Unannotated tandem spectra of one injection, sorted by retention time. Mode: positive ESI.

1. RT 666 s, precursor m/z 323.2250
# m/z	Relative intensity
171.110	0.088
193.111	0.117
209.217	0.075
227.210	0.073
249.305	0.091
263.321	0.204
265.199	0.134
287.284	0.107
305.302	1.000
306.272	0.168

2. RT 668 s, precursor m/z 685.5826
# m/z	Relative intensity
128.953	0.171
210.185	1.000
225.196	0.103
226.181	0.106
227.212	0.509
419.364	0.077
437.374	0.319
600.402	0.129
625.418	0.335
627.424	0.078

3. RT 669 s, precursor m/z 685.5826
# m/z	Relative intensity
435.387	0.144
436.374	0.056
437.395	0.188
453.329	0.299
483.380	0.087
595.439	1.000
653.668	0.042

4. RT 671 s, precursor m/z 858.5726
# m/z	Relative intensity
705.267	0.196
773.466	0.651
774.319	0.267
776.260	0.535
777.279	0.407
798.468	0.398
800.564	0.331
801.321	0.185
814.612	0.259
840.574	1.000

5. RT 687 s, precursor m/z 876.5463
# m/z	Relative intensity
577.627	1.000
603.565	0.586
791.501	0.489
792.242	0.262
794.447	0.593
816.416	0.289
817.377	0.357
819.282	0.267
858.471	0.300
859.457	0.444

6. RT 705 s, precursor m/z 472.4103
# m/z	Relative intensity
325.368	0.449
387.073	0.262
412.234	0.160
413.394	0.295
414.300	1.000
415.253	0.216
417.286	0.205
437.230	0.136
454.354	0.969
455.277	0.382

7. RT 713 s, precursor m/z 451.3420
# m/z	Relative intensity
341.398	0.100
366.975	0.086
369.072	0.572
392.472	0.444
393.230	0.160
415.345	0.311
421.734	0.099
423.397	0.098
433.396	1.000
434.300	0.139

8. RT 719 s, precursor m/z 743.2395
# m/z	Relative intensity
184.108	0.680
605.375	0.249
660.626	0.883
661.324	1.000
682.687	0.294
683.331	0.652
684.654	0.411
685.537	0.365
699.064	0.241
725.553	0.944

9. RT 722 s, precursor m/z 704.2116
# m/z	Relative intensity
371.044	0.349
373.027	0.321
428.984	0.233
431.113	0.685
445.154	0.419
446.134	0.286
447.065	0.711
619.336	0.540
669.154	1.000
686.489	0.214

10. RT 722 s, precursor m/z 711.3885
# m/z	Relative intensity
128.953	0.088
454.292	0.398
455.296	0.107
457.233	0.081
597.280	0.082
625.416	0.281
626.421	1.000
653.334	0.138

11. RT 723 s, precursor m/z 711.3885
# m/z	Relative intensity
454.236	0.194
455.399	0.062
457.330	0.073
625.549	0.310
626.410	0.773
651.590	0.076
652.742	0.093
653.396	1.000
693.509	0.088
711.382	0.358

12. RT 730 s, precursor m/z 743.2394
# m/z	Relative intensity
183.976	0.424
623.330	0.319
658.163	0.331
660.491	0.291
661.408	1.000
683.471	0.401
684.485	0.576
685.521	0.803
725.506	0.494
726.636	0.256

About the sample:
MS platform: LTQ Velos ETD
Run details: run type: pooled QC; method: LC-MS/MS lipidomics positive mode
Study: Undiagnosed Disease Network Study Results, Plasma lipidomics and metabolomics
